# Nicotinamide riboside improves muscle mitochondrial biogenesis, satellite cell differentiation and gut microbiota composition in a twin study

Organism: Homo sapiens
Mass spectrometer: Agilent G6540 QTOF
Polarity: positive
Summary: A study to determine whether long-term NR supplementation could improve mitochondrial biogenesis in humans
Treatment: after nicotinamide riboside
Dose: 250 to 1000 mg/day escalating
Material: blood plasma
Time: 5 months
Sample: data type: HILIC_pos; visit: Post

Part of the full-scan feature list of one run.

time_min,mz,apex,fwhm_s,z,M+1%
4.96,195.185,4.9e2,13,-,-
4.96,281.197,4.8e2,18,-,-
4.96,136.112,4.5e2,15,-,-
4.96,156.113,4.0e2,12,-,-
4.96,309.224,4.0e2,13,-,-
4.96,115.086,3.7e2,6,-,-
4.96,242.223,3.7e2,10,-,-
4.97,496.420,1.1e3,49,-,-
4.97,243.287,7.3e2,9,-,-
4.97,166.087,7.1e2,4,-,-
4.97,676.863,5.2e2,12,-,-
4.97,614.817,5.1e2,7,-,-
4.98,420.883,1.0e3,12,-,-
4.99,468.389,1.3e3,86,-,-
4.99,483.407,9.5e2,39,-,-
4.99,218.919,8.6e2,4,-,-
4.99,284.909,8.2e2,5,-,-
4.99,391.281,7.3e2,10,-,-
4.99,266.223,6.4e2,29,-,-
5.00,310.310,1.4e3,24,-,-
5.00,584.469,7.0e2,15,-,-
5.00,168.122,6.1e2,13,-,-
5.00,237.233,4.5e2,18,-,-
5.00,490.867,4.3e2,11,-,-
5.01,571.459,6.6e2,18,-,-
5.01,242.221,5.6e2,5,-,-
5.01,171.149,4.0e2,7,-,-
5.02,175.107,6.0e2,9,-,-
5.02,339.345,5.6e2,11,-,-
5.02,203.059,5.5e2,4,-,-
5.02,199.130,5.5e2,3,-,-
5.02,208.133,5.3e2,15,-,-
5.02,125.032,5.0e2,19,-,-
5.03,348.973,1.2e3,6,-,-
5.03,234.980,9.5e2,4,-,-
5.03,439.381,8.1e2,18,-,-
5.03,156.077,7.0e2,4,-,-
5.03,470.992,6.1e2,3,-,-
5.03,383.382,4.3e2,6,-,-
5.03,541.446,4.2e2,13,-,-
5.03,492.975,4.1e2,3,-,-
5.03,702.532,3.9e2,16,-,-
5.04,280.987,2.1e3,4,-,-
5.04,259.004,1.5e3,4,-,-
5.04,614.481,1.0e3,18,-,-
5.04,460.967,6.9e2,4,-,-
5.04,174.124,6.4e2,17,-,-
5.04,527.433,6.0e2,24,-,-
5.04,326.991,5.8e2,4,-,-
5.04,384.347,4.9e2,18,-,-
5.04,196.125,4.4e2,9,-,-
5.05,424.362,1.7e3,42,1,31
5.05,452.393,1.3e3,40,-,-
5.05,212.146,8.0e2,21,-,-
5.05,109.076,6.2e2,7,-,-
5.05,316.320,5.1e2,19,-,-
5.05,158.067,4.8e2,10,-,-
5.06,408.367,1.3e3,56,-,-
5.06,360.928,6.2e2,5,-,-
5.06,59.061,5.1e2,21,-,-
5.06,333.298,3.9e2,5,-,-
5.07,284.295,1.0e3,6,-,-
5.07,223.153,7.1e2,20,-,-
5.07,218.081,6.3e2,3,-,-
5.07,513.418,5.1e2,23,-,-
5.08,241.155,1.7e3,21,-,-
5.08,216.923,1.4e3,6,-,-
5.08,556.440,9.3e2,49,-,-
5.08,360.322,8.2e2,5,-,-
5.08,435.320,5.4e2,12,-,-
5.08,308.293,5.3e2,9,-,-
5.08,352.899,5.1e2,2,-,-
5.08,336.310,4.9e2,12,-,-
5.08,198.096,3.9e2,5,-,-
5.08,414.269,3.7e2,7,-,-
5.09,180.049,2.0e3,4,-,-
5.09,382.377,9.7e2,2,-,-
5.09,251.183,6.1e2,17,-,-
5.09,225.128,4.2e2,6,-,-
5.10,391.285,9.0e2,5,-,-
5.10,114.055,6.5e2,10,-,-
5.10,322.284,4.8e2,6,-,-
5.10,450.318,4.7e2,4,-,-
5.10,541.449,4.4e2,6,-,-
5.10,89.060,4.2e2,6,-,-
5.11,298.025,9.5e2,4,-,-
5.11,663.452,6.8e2,12,1,66
5.11,366.012,3.7e2,2,-,-
5.12,140.068,1.9e3,4,-,-
5.12,55.054,1.4e3,3,-,-
5.12,218.919,6.8e2,6,-,-
5.12,599.235,5.0e2,2,-,-
5.12,156.111,4.4e2,10,-,-
5.12,266.171,4.2e2,6,-,-
5.12,288.084,3.9e2,5,-,-
5.13,200.069,1.7e3,2,-,-
5.13,228.023,1.5e3,4,-,-
5.13,294.938,1.2e3,6,-,-
5.13,60.081,1.1e3,3,-,-
5.13,125.021,1.0e3,2,-,-
5.13,217.993,8.8e2,3,-,-
5.13,363.997,7.4e2,4,-,-
5.13,334.139,6.0e2,4,-,-
5.13,421.959,3.8e2,3,-,-
5.14,430.162,1.8e3,4,-,-
5.14,297.080,1.8e3,2,-,-
5.14,359.124,1.2e3,7,-,-
5.14,103.039,9.5e2,2,-,-
5.14,491.012,5.7e2,3,-,-
5.15,154.026,1.6e3,3,-,-
5.15,501.195,6.3e2,3,-,-
5.15,227.168,5.3e2,5,-,-
5.15,386.123,5.2e2,4,-,-
5.15,156.948,4.4e2,6,-,-
5.16,272.233,6.1e2,11,-,-
5.16,679.508,4.9e2,8,-,-
5.16,157.134,3.9e2,10,-,-
5.16,565.564,3.8e2,12,-,-
5.17,119.016,6.9e2,3,-,-
5.17,158.091,6.4e2,3,-,-
5.17,377.327,6.3e2,7,-,-
5.17,145.096,5.8e2,12,-,-
5.18,250.176,6.8e2,4,-,-
5.18,284.910,6.1e2,12,-,-
5.18,136.044,4.3e2,5,-,-
5.18,707.489,4.2e2,11,-,-
5.19,216.921,8.7e2,9,-,-
5.19,333.298,4.6e2,16,-,-
5.19,376.313,4.0e2,5,-,-
5.20,215.138,8.7e2,21,-,-
5.20,391.282,7.9e2,7,-,-
5.20,584.470,6.3e2,4,-,-
5.20,435.319,5.6e2,4,-,-
5.20,208.134,4.3e2,10,-,-
5.20,450.316,3.8e2,4,-,-
5.21,382.378,1.3e3,7,1,23
5.21,109.076,5.2e2,7,-,-
5.21,172.107,4.2e2,11,-,-
5.21,276.197,4.1e2,6,-,-
5.22,130.086,1.9e3,4,-,-
5.22,644.493,5.0e2,6,-,-
5.22,136.111,4.5e2,6,-,-
5.22,90.935,4.0e2,7,-,-
5.23,223.153,5.8e2,4,-,-
5.23,537.533,5.2e2,15,-,-
5.23,145.075,4.3e2,22,-,-
5.23,311.313,4.1e2,19,-,-
5.24,391.285,6.4e2,7,-,-
5.25,394.351,2.1e3,53,-,-
5.25,250.178,9.8e2,9,-,-
5.25,237.171,7.6e2,9,-,-
5.25,245.161,6.3e2,2,-,-
5.25,559.515,5.8e2,32,-,-
5.25,210.160,5.6e2,16,-,-
5.26,209.137,5.5e2,21,-,-
5.26,384.345,4.7e2,6,-,-
5.26,281.194,4.4e2,11,-,-
5.27,540.445,1.0e3,35,-,-
5.27,145.986,5.3e2,4,-,-
5.27,122.054,5.1e2,12,-,-
5.28,380.337,1.0e3,90,-,-
5.28,256.176,6.4e2,12,-,-
5.28,309.228,4.6e2,7,-,-
5.29,212.145,1.1e3,20,-,-
5.29,414.268,5.6e2,13,-,-
5.29,336.312,5.4e2,23,-,-
5.29,450.318,4.1e2,5,-,-
5.29,199.180,3.7e2,3,-,-
5.30,173.079,9.8e2,13,-,-
5.30,406.328,9.5e2,22,-,-
5.30,142.098,6.1e2,19,-,-
5.31,359.123,1.9e3,20,-,-
5.31,114.056,6.5e2,24,-,-
5.31,472.170,4.9e2,18,-,-
5.31,212.175,4.8e2,5,-,-
5.32,123.044,1.8e3,2,-,-
5.32,386.124,1.0e3,18,-,-
5.32,599.231,7.6e2,6,1,33
5.32,584.475,6.5e2,5,-,-
5.33,119.049,6.6e2,2,-,-
5.33,288.088,6.1e2,15,-,-
5.33,453.397,5.4e2,12,-,-
5.33,362.018,5.3e2,3,-,-
5.33,334.139,5.1e2,4,-,-
5.33,435.319,4.9e2,5,-,-
5.33,446.131,4.3e2,6,-,-
5.34,376.302,8.3e2,13,-,-
5.34,237.169,7.9e2,24,-,-
5.34,181.170,4.4e2,4,-,-
5.35,140.068,2.0e3,21,-,-
5.35,266.173,1.2e3,9,-,-
5.35,391.281,8.2e2,14,-,-
5.35,79.990,6.9e2,20,-,-
5.35,358.305,6.4e2,7,-,-
5.35,686.437,6.3e2,13,-,-
5.35,157.170,5.2e2,15,-,-
5.35,237.231,5.2e2,10,-,-
5.35,360.125,5.1e2,9,-,-
5.35,225.128,4.0e2,7,-,-
5.37,239.150,7.7e2,7,-,-
5.37,138.057,6.6e2,21,-,-
5.37,330.097,5.7e2,15,-,-
5.37,142.947,4.6e2,7,-,-
5.37,196.126,4.5e2,5,-,-
5.37,541.446,4.0e2,18,-,-
5.38,276.144,2.2e3,3,1,16
5.39,457.159,4.5e2,9,-,-
5.40,364.340,1.0e3,9,-,-
5.40,685.433,1.0e3,21,-,-
5.40,145.099,6.3e2,5,-,-
5.40,377.323,6.2e2,27,-,-
5.40,82.945,6.1e2,4,-,-
5.40,208.136,5.0e2,5,-,-
5.41,226.159,8.6e2,9,-,-
5.41,628.497,5.8e2,4,-,-
5.41,143.082,5.8e2,3,-,-
5.41,244.081,4.4e2,5,-,-
5.42,569.380,5.2e2,18,-,-
5.42,256.175,4.9e2,6,-,-
5.42,227.171,4.3e2,4,-,-
5.42,172.107,4.0e2,7,-,-
5.42,167.014,3.9e2,7,-,-
5.42,474.186,3.8e2,3,-,-
5.43,244.078,6.1e2,6,-,-
5.43,217.105,5.4e2,4,-,-
5.43,211.070,4.5e2,6,-,-
5.44,241.130,1.2e3,2,-,-
5.44,222.113,1.1e3,22,-,-
5.44,272.233,4.1e2,6,-,-
5.45,265.022,6.0e2,13,-,-
5.46,80.948,1.7e3,13,-,-
5.46,295.212,8.3e2,15,-,-
5.46,199.102,8.0e2,4,-,-
5.46,188.102,6.1e2,4,-,-
5.46,409.371,5.4e2,11,-,-
5.46,360.129,4.6e2,4,-,-
5.47,155.082,7.0e2,5,-,-
5.47,334.138,6.6e2,8,-,-
5.47,206.061,5.3e2,6,-,-
5.48,431.163,7.5e2,18,-,-
5.48,202.070,5.1e2,3,-,-
5.48,572.237,4.3e2,5,-,-
5.49,361.326,2.1e3,16,1,14
5.49,217.058,9.7e2,4,-,-
5.49,265.115,3.7e2,7,-,-
5.50,375.137,1.3e3,2,-,-
5.50,226.156,5.7e2,5,-,-
5.50,391.340,3.8e2,4,-,-
5.50,231.082,3.7e2,4,-,-
5.51,413.266,1.7e3,20,-,-
5.51,163.060,6.4e2,11,-,-
5.51,390.104,5.8e2,7,-,-
5.51,450.317,4.4e2,8,-,-
5.51,157.133,4.4e2,4,-,-
5.52,391.102,1.8e3,9,-,-
5.52,416.147,1.1e3,15,-,-
5.52,195.184,5.3e2,8,-,-
5.52,156.947,5.1e2,4,-,-
5.52,412.086,4.6e2,11,-,-
5.53,413.084,1.8e3,15,-,-
5.53,180.087,1.8e3,12,-,-
5.53,501.197,1.7e3,12,1,29
5.53,367.142,8.2e2,9,-,-
5.53,171.186,5.8e2,6,-,-
5.53,528.198,5.3e2,15,-,-
5.53,407.072,4.5e2,6,-,-
5.53,333.298,4.3e2,16,-,-
5.53,183.075,3.9e2,2,-,-
5.54,161.092,1.3e3,2,-,-
5.54,452.392,9.5e2,10,-,-
5.54,179.128,4.3e2,7,-,-
5.55,414.268,5.8e2,15,-,-
5.55,212.176,5.7e2,6,-,-
5.55,242.221,4.0e2,4,-,-
5.56,239.151,8.1e2,7,-,-
5.57,143.081,8.5e2,3,-,-
5.57,284.293,8.1e2,6,-,-
5.57,145.985,6.3e2,6,-,-
5.57,231.083,5.2e2,7,-,-
5.58,256.175,7.9e2,7,-,-
5.58,435.318,6.8e2,9,-,-
5.58,432.119,5.4e2,6,-,-
5.58,174.124,3.9e2,9,-,-
5.58,197.129,3.9e2,11,-,-
5.59,148.003,1.9e3,3,-,-
5.59,294.999,1.7e3,3,-,-
5.59,316.982,1.7e3,3,-,-
5.59,463.979,9.7e2,2,-,-
5.59,160.097,5.4e2,7,-,-
5.59,383.395,5.1e2,5,-,-
5.59,169.061,4.3e2,4,-,-
5.59,111.056,4.1e2,16,-,-
5.59,165.112,4.0e2,6,-,-
5.60,278.125,1.5e3,2,-,-
5.60,212.103,1.0e3,2,-,-
5.60,663.447,5.7e2,8,-,-
5.60,212.172,4.4e2,5,-,-
5.61,277.089,1.7e3,3,-,-
5.61,382.378,1.1e3,7,-,-
5.61,185.960,6.1e2,2,-,-
5.61,266.222,5.4e2,15,-,-
5.61,128.082,3.9e2,7,-,-
5.62,384.348,5.4e2,6,-,-
5.62,226.159,5.1e2,5,-,-
5.62,309.222,4.4e2,5,-,-
5.63,56.049,9.9e2,3,-,-
5.63,134.966,5.8e2,10,-,-
5.64,230.096,1.4e3,3,-,-
5.65,125.031,5.0e2,9,-,-
5.65,272.234,4.5e2,19,-,-
5.65,115.086,4.0e2,5,-,-
5.66,158.964,1.8e3,4,-,-
5.66,90.976,1.8e3,3,-,-
5.66,199.129,1.5e3,9,2,19
5.66,294.939,1.2e3,2,-,-
5.66,250.177,1.1e3,4,-,-
5.66,217.105,5.8e2,6,-,-
5.66,409.370,4.1e2,29,-,-
5.67,144.064,1.5e3,4,-,-
5.67,173.079,1.2e3,7,-,-
5.67,362.926,1.1e3,3,-,-
5.67,295.210,8.5e2,8,-,-
5.67,133.983,4.1e2,6,-,-
5.68,189.123,7.6e2,3,-,-
5.68,339.039,4.8e2,7,-,-
5.69,378.328,4.1e2,4,-,-
5.70,223.154,8.4e2,27,-,-
5.70,784.527,8.3e2,5,1,54
5.70,317.055,7.6e2,9,-,-
5.70,537.532,6.7e2,3,-,-
5.70,157.134,4.8e2,16,-,-
5.70,105.074,4.6e2,31,-,-
5.70,361.020,4.3e2,6,-,-
5.71,56.049,1.1e3,5,-,-
5.71,209.139,7.0e2,13,-,-
5.71,146.081,5.8e2,4,-,-
5.72,142.947,4.7e2,2,-,-
5.72,363.312,3.9e2,9,-,-
5.73,222.112,7.7e2,5,-,-
5.73,309.226,6.7e2,15,-,-
5.73,707.490,4.9e2,29,-,-
5.73,242.222,4.5e2,9,-,-
5.73,316.321,4.5e2,7,-,-
5.74,284.296,1.1e3,16,-,-
5.74,537.540,7.8e2,6,-,-
5.74,227.175,7.3e2,27,-,-
5.74,173.081,5.3e2,2,-,-
5.75,237.170,1.1e3,13,-,-
5.75,122.054,7.9e2,4,-,-
5.75,384.348,6.3e2,9,-,-
5.75,219.134,6.0e2,3,-,-
5.75,381.340,4.2e2,29,-,-
5.76,394.352,2.1e3,108,-,-
5.76,114.066,5.5e2,9,-,-
5.76,114.055,5.4e2,12,-,-
5.76,391.338,4.8e2,3,-,-
5.76,179.128,4.6e2,14,-,-
5.76,103.050,4.1e2,6,-,-
5.77,469.393,4.7e2,21,-,-
5.77,59.059,4.1e2,4,-,-
5.77,234.221,4.0e2,7,-,-
5.78,239.149,1.0e3,43,-,-
5.78,311.315,6.8e2,4,-,-
5.78,262.038,5.8e2,2,-,-
5.78,794.523,4.0e2,2,-,-
5.79,159.113,1.4e3,2,-,-
5.79,259.093,6.9e2,5,-,-
5.79,336.314,6.6e2,13,-,-
5.79,243.287,6.1e2,11,-,-
5.79,90.935,5.6e2,13,-,-
5.80,127.086,5.5e2,18,-,-
5.81,143.117,7.4e2,18,-,-
5.82,527.433,6.5e2,56,-,-
5.82,708.494,5.0e2,5,-,-
5.82,416.148,4.0e2,7,-,-
5.83,180.087,1.2e3,10,-,-
5.83,148.097,8.1e2,3,-,-
5.83,251.184,7.7e2,21,-,-
5.83,146.081,7.3e2,4,-,-
5.83,295.214,6.8e2,15,-,-
5.83,156.113,5.8e2,6,-,-
5.83,276.198,5.3e2,7,-,-
5.83,565.567,4.8e2,17,-,-
5.83,213.197,4.8e2,3,-,-
5.83,165.112,4.5e2,7,-,-
5.83,178.108,4.3e2,7,-,-
5.84,212.147,1.1e3,15,-,-
5.84,161.093,1.0e3,2,-,-
5.84,203.103,9.8e2,4,-,-
5.84,198.160,9.4e2,8,-,-
5.84,56.049,8.7e2,4,-,-
5.84,427.389,8.4e2,4,-,-
5.84,308.291,6.0e2,4,-,-
5.84,242.224,5.4e2,4,-,-
5.84,210.160,4.9e2,7,-,-
5.84,171.148,4.7e2,4,-,-
5.84,322.285,4.1e2,7,-,-
5.85,133.072,1.8e3,4,-,-
5.85,132.101,1.7e3,4,-,-
5.85,284.295,1.4e3,15,-,-
